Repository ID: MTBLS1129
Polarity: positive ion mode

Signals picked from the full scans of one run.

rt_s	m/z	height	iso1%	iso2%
409	458.347	4.8e3	25	-
409	273.914	4.1e3	-	-
410	359.203	7.6e3	-	-
410	124.958	2.7e3	-	-
410	117.958	2.6e3	-	-
410	301.072	3.7e3	-	-
410	419.275	7.6e3	-	-
410	358.979	7.4e3	16	62
410	704.576	7.2e3	-	-
411	375.249	7.5e3	21	-
411	516.356	4.1e3	28	-
411	238.943	2.6e3	-	-
411	443.251	3.9e3	-	-
411	229.142	3.9e3	-	-
411	452.313	3.1e3	28	-
411	168.024	2.6e3	-	-
412	360.361	1.4e4	22	-
413	430.387	8.1e3	-	-
413	354.286	3.1e3	-	-
413	606.551	2.6e3	-	-
413	499.228	6.5e3	35	-
413	341.302	3.2e3	25	-
413	369.123	2.7e3	-	-
414	482.324	4.1e3	28	-
414	330.245	5.9e3	23	-
414	472.361	3.3e3	-	-
415	281.662	4.6e3	-	-
415	546.353	4.1e3	29	-
415	167.986	2.5e3	-	-
415	104.107	7.0e3	-	-
415	376.318	4.6e3	24	-
415	790.560	3.1e3	-	-
416	454.388	1.7e4	28	4
416	788.617	3.1e3	-	-
417	371.764	4.4e3	-	-
417	312.361	1.0e4	26	-
417	165.988	7.0e3	-	-
418	125.086	5.5e3	-	-
418	400.378	7.2e3	26	-
418	297.239	4.0e3	-	-
418	359.242	2.6e3	-	-
419	309.203	1.1e4	17	-
419	273.914	4.2e3	-	-
419	688.520	2.9e3	-	-
419	282.903	3.5e3	-	-
419	239.966	6.4e3	-	-
419	273.917	4.0e3	-	-
420	82.014	2.7e3	-	-
420	169.042	2.9e3	-	-
420	644.493	3.9e3	-	-
421	318.878	1.2e4	-	-
421	198.940	1.2e4	-	-
421	101.950	1.1e4	-	-
421	280.098	9.0e3	-	-
421	151.035	5.7e3	-	-
421	310.311	5.0e3	-	-
421	77.040	4.4e3	-	-
421	319.194	4.4e3	-	-
421	216.950	3.5e3	-	-
421	441.187	8.8e3	21	-
421	709.494	3.9e3	-	-
421	124.957	2.7e3	-	-
421	448.288	3.5e3	-	-
422	600.467	5.4e3	-	-
422	399.216	3.7e3	-	-
422	156.040	2.5e3	-	-
422	464.313	8.5e3	21	-
422	341.304	7.3e3	-	-
422	477.226	2.6e3	-	-
422	504.305	1.3e4	-	-
422	260.638	6.3e3	-	-
422	520.269	4.7e3	28	-
423	807.577	3.0e3	-	-
423	560.411	2.6e3	-	-
423	608.324	1.9e4	30	8
423	556.441	7.8e3	29	-
423	261.133	4.7e3	-	-
423	592.344	3.2e3	40	25
423	332.625	2.8e3	-	-
423	290.669	8.9e3	24	-
423	506.360	5.8e3	28	-
423	487.280	4.4e3	-	-
424	323.638	5.5e3	40	-
424	562.326	4.9e3	36	-
424	626.305	3.2e3	-	-
424	445.336	3.1e3	-	-
424	543.342	2.9e3	65	-
424	631.325	2.6e3	30	-
424	735.415	5.8e3	42	-
424	517.368	3.2e3	35	-
424	376.319	5.1e3	27	-
425	512.415	1.0e4	27	-
425	709.486	3.5e3	26	-
425	468.388	1.0e4	24	-
425	473.344	6.9e3	21	-
425	232.890	3.1e3	-	-
425	606.553	2.9e3	-	-
426	473.350	6.0e3	24	-
426	255.945	6.6e3	-	-
426	125.086	5.8e3	-	-
426	486.452	2.6e3	-	-
426	424.363	8.3e3	23	-
427	429.318	1.3e4	21	-
427	407.337	7.1e3	-	-
427	385.292	2.0e4	20	-
427	363.311	1.2e4	25	-
427	408.368	4.5e3	-	-
428	341.265	2.0e4	15	-
428	280.263	5.5e3	-	-
428	297.239	4.5e3	21	-
428	412.777	2.7e3	-	-
428	410.761	2.8e3	-	-
428	516.391	2.9e3	-	-
429	550.385	3.8e3	33	-
429	166.104	2.9e3	-	-
430	225.911	8.5e3	-	-
430	115.963	5.8e3	-	-
430	628.541	2.8e3	-	-
430	273.914	4.4e3	-	-
430	372.271	2.5e3	-	-
431	273.917	4.4e3	-	-
431	437.188	3.5e3	-	-
431	726.557	3.4e3	-	-
431	384.745	4.3e3	-	-
432	217.104	7.2e3	-	-
432	255.942	5.3e3	-	-
432	485.108	4.0e3	-	-
432	516.383	3.2e3	-	-
432	229.139	4.5e3	-	-
433	705.528	5.3e3	68	23
433	371.765	5.2e3	-	-
433	273.914	4.1e3	-	-
433	397.754	4.6e3	-	-
433	217.107	6.7e3	-	-
433	526.314	5.7e3	-	-
433	303.231	2.7e3	-	-
433	218.151	2.7e3	-	-
434	252.643	4.0e3	31	-
434	437.195	4.0e3	-	-
434	504.277	3.4e3	-	-
434	735.416	3.3e3	40	-
434	300.289	2.5e3	-	-
434	560.408	2.5e3	-	-
435	388.391	6.2e3	29	-
435	359.238	3.1e3	-	-
435	343.787	2.8e3	-	-
435	508.375	4.5e3	-	-
435	399.769	2.6e3	-	-
436	374.302	8.8e3	24	-
436	510.392	3.7e3	31	-
436	167.986	3.0e3	-	-
436	401.265	2.8e3	32	-
436	445.121	2.5e3	-	-
436	282.277	2.9e3	-	-
437	456.402	3.2e3	-	-
437	217.104	6.9e3	-	-
437	279.229	5.6e3	-	-
437	166.108	2.9e3	-	-
438	516.384	3.4e3	-	-
438	482.418	3.3e3	-	-
438	280.098	2.6e3	-	-
439	751.413	8.2e3	-	-
439	217.101	6.7e3	-	-
439	354.284	4.0e3	-	-
439	218.151	2.8e3	-	-
439	526.427	2.6e3	-	-
439	201.975	3.8e3	-	-
439	413.267	5.7e3	-	-
439	625.520	2.5e3	-	-
440	482.409	2.8e3	-	-
440	337.272	2.7e3	-	-
440	439.235	2.5e3	-	-
440	239.962	2.8e3	-	-
440	377.264	2.8e3	-	-
440	263.237	2.6e3	-	-
441	746.567	3.5e3	-	-
441	340.393	1.1e4	25	-
441	397.753	4.5e3	-	-
441	733.400	2.7e3	46	-
442	478.327	3.8e3	-	-
442	311.255	3.0e3	-	-
442	255.945	2.5e3	-	-
442	445.331	3.4e3	-	-
442	344.257	2.8e3	-	-
443	125.085	7.3e3	-	-
444	476.314	4.7e3	-	-
444	217.104	7.6e3	-	-
444	751.392	2.6e3	-	-
444	461.284	2.5e3	-	-
445	735.415	1.3e4	38	-
445	359.243	3.1e3	-	-
445	614.480	2.9e3	43	-
445	229.139	5.2e3	-	-
445	280.095	3.3e3	-	-
445	359.238	3.2e3	-	-
445	410.763	3.2e3	-	-
446	437.192	4.3e3	-	-
446	768.563	3.0e3	-	-
446	570.452	3.8e3	36	-
447	182.961	4.3e3	-	-
447	547.487	3.6e3	-	-
447	338.341	3.2e3	-	-
447	526.428	5.0e3	-	-
448	367.191	1.1e4	24	-
448	258.133	3.3e3	-	-
448	373.212	3.0e3	-	-
448	218.151	2.9e3	-	-
448	311.237	2.5e3	-	-
448	546.485	9.8e3	-	-
448	606.549	2.8e3	-	-
449	166.106	3.5e3	-	-
449	482.404	5.0e3	28	-
449	812.545	3.8e3	-	-
449	487.361	2.7e3	-	-
450	378.299	5.7e3	-	-
450	679.414	4.9e3	-	-
450	438.379	3.5e3	27	-
450	443.335	6.1e3	-	-
450	421.351	2.6e3	-	-
450	744.593	4.9e3	-	-
450	258.130	3.0e3	-	-
450	410.760	2.8e3	-	-
450	310.311	7.0e3	-	-
451	256.263	1.6e4	-	-
451	399.306	8.9e3	-	-
451	603.533	7.5e3	-	-
451	400.304	4.8e3	-	-
451	628.536	3.5e3	-	-
451	625.517	2.9e3	-	-
451	236.073	2.8e3	-	-
451	578.415	2.7e3	-	-
451	355.282	1.2e4	25	-
451	217.104	7.4e3	-	-
451	377.325	6.2e3	-	-
451	768.562	3.4e3	-	-
451	166.104	3.4e3	-	-
451	766.567	3.0e3	-	-
451	740.532	3.0e3	-	-
451	794.508	2.8e3	-	-
451	741.534	2.8e3	-	-
451	422.380	2.7e3	-	-
451	502.330	2.6e3	-	-
451	748.527	4.2e3	51	-
451	504.345	2.9e3	-	-
451	629.546	2.6e3	-	-
452	343.285	9.9e3	-	-
452	309.241	3.9e3	-	-
452	605.550	7.8e3	39	-
452	133.063	4.7e3	-	-
453	237.219	4.4e3	-	-
453	311.150	2.5e3	-	-
453	352.179	2.6e3	-	-
453	755.493	6.3e3	-	-
454	735.670	2.2e4	5	-
454	368.198	1.3e4	44	-
454	721.185	1.0e4	-	-
454	796.546	9.4e3	36	-
454	455.180	9.4e3	28	-
454	377.184	7.3e3	51	-
454	159.076	6.2e3	-	-
454	753.359	5.8e3	42	42
454	804.397	5.3e3	-	-
454	142.983	4.7e3	-	-
454	360.208	3.7e3	56	-
454	714.737	3.6e3	-	-
454	703.448	3.4e3	-	-
454	378.183	3.3e3	45	-
454	325.137	3.2e3	-	-
454	742.776	3.2e3	-	-
455	411.179	4.6e3	25	-
455	712.453	4.4e3	-	-
455	713.445	4.1e3	-	-
455	717.680	2.2e4	7	-
455	327.214	5.2e3	-	-
455	506.492	4.0e3	31	-
455	221.154	3.0e3	-	-
455	288.239	3.0e3	-	-
455	592.469	2.9e3	-	-
456	287.236	1.5e4	18	-
456	349.210	9.1e3	19	-
456	269.227	5.4e3	-	-
456	510.448	3.0e3	33	-
456	271.279	4.2e3	-	-
456	484.468	3.8e3	-	-
457	341.304	2.5e3	-	-
457	715.390	1.6e4	43	-
457	354.283	4.9e3	-	-
457	627.533	7.9e3	-	-
457	633.519	3.9e3	46	-
457	280.095	3.7e3	-	-
457	425.286	1.1e4	22	-
457	500.393	3.0e3	-	-
458	111.091	3.4e3	-	-
458	343.787	4.7e3	-	-
458	166.107	4.2e3	-	-
459	604.536	3.1e3	-	-
459	236.070	2.9e3	-	-
459	174.126	3.5e3	-	-
459	751.414	2.6e3	-	-
460	331.262	7.5e3	21	-
460	354.335	1.1e4	22	-
460	336.324	6.1e3	25	-
460	392.289	3.2e3	-	-
461	387.182	3.3e3	-	-
461	245.227	6.0e3	-	-
461	577.519	4.9e3	-	-
462	812.549	8.0e3	-	-
462	319.193	5.5e3	-	-
462	280.098	4.1e3	-	-
462	344.237	2.5e3	-	-
462	284.910	3.6e3	-	-
462	546.486	9.0e3	37	-
462	678.505	7.2e3	-	-
462	705.524	1.4e4	38	-
462	734.565	3.0e3	-	-
462	856.573	2.9e3	-	-
462	270.275	2.9e3	-	-
462	190.107	2.6e3	-	-
462	167.990	2.6e3	-	-
463	220.023	3.0e3	-	-
463	835.600	2.7e3	-	-
464	218.151	2.7e3	-	-
464	308.293	4.5e3	24	-
464	716.543	3.3e3	-	-
464	313.272	7.0e3	22	-
464	437.192	4.7e3	-	-
464	604.436	2.6e3	-	-
465	450.291	7.2e3	-	-
465	217.104	7.3e3	-	-
465	280.095	4.4e3	-	-
465	622.444	2.8e3	-	-
465	445.335	4.5e3	-	-
466	672.523	4.4e3	34	-
466	713.445	3.0e3	-	-
466	428.335	8.9e3	-	-
466	236.070	3.3e3	-	-
466	665.464	8.7e3	-	-
466	229.142	5.6e3	-	-
466	460.270	3.5e3	-	-
467	625.519	2.6e3	46	-
467	719.574	6.9e3	-	-
467	722.509	3.6e3	54	-
467	628.501	6.2e3	-	-
467	236.073	3.8e3	-	-
467	384.308	3.8e3	-	-
467	478.327	2.6e3	-	-
468	709.491	4.5e3	-	-
468	258.130	3.4e3	-	-
468	764.546	3.2e3	-	-
468	210.127	4.7e3	-	-
468	429.337	2.5e3	-	-
468	584.471	8.6e3	29	-
468	337.103	3.5e3	-	-
469	280.098	4.0e3	-	-
469	700.487	4.0e3	-	-
469	720.576	3.1e3	-	-
469	361.234	1.5e4	22	-
469	769.493	2.7e3	-	-
469	545.402	3.6e3	-	-
470	540.446	1.1e4	25	-
470	413.266	9.0e3	20	-
470	339.288	7.0e3	26	-
470	166.107	4.3e3	-	-
470	357.298	3.5e3	-	-
470	220.023	3.2e3	-	-
470	379.280	3.0e3	-	-
470	265.253	2.9e3	-	-
470	473.364	2.5e3	-	-
471	727.508	7.7e3	-	-
471	496.418	9.5e3	25	-
471	165.989	9.2e3	18	41
471	794.508	7.4e3	-	-
471	100.956	5.9e3	-	-
471	792.577	4.5e3	-	-
471	501.377	6.4e3	35	-
471	802.519	3.0e3	-	-
471	91.008	2.9e3	-	-
472	578.415	3.3e3	-	-
472	98.961	1.5e4	-	-
472	435.367	4.7e3	-	-
472	69.994	3.3e3	-	-
472	457.348	1.2e4	25	-
472	452.393	6.1e3	29	-
472	560.128	5.6e3	-	-
472	539.344	4.3e3	-	-
472	371.099	3.9e3	32	-
472	436.401	3.8e3	-	-
472	728.514	3.7e3	-	-
472	355.071	3.2e3	-	-
472	767.547	2.9e3	-	-
473	413.324	1.4e4	25	-
473	559.130	1.3e4	46	34
473	391.340	8.1e3	-	-
473	436.395	4.2e3	-	-
473	258.130	3.0e3	-	-
473	369.295	1.1e4	19	-
473	142.988	6.1e3	-	-
473	813.554	3.8e3	-	-
473	865.515	2.8e3	-	-
473	744.556	1.1e4	-	-
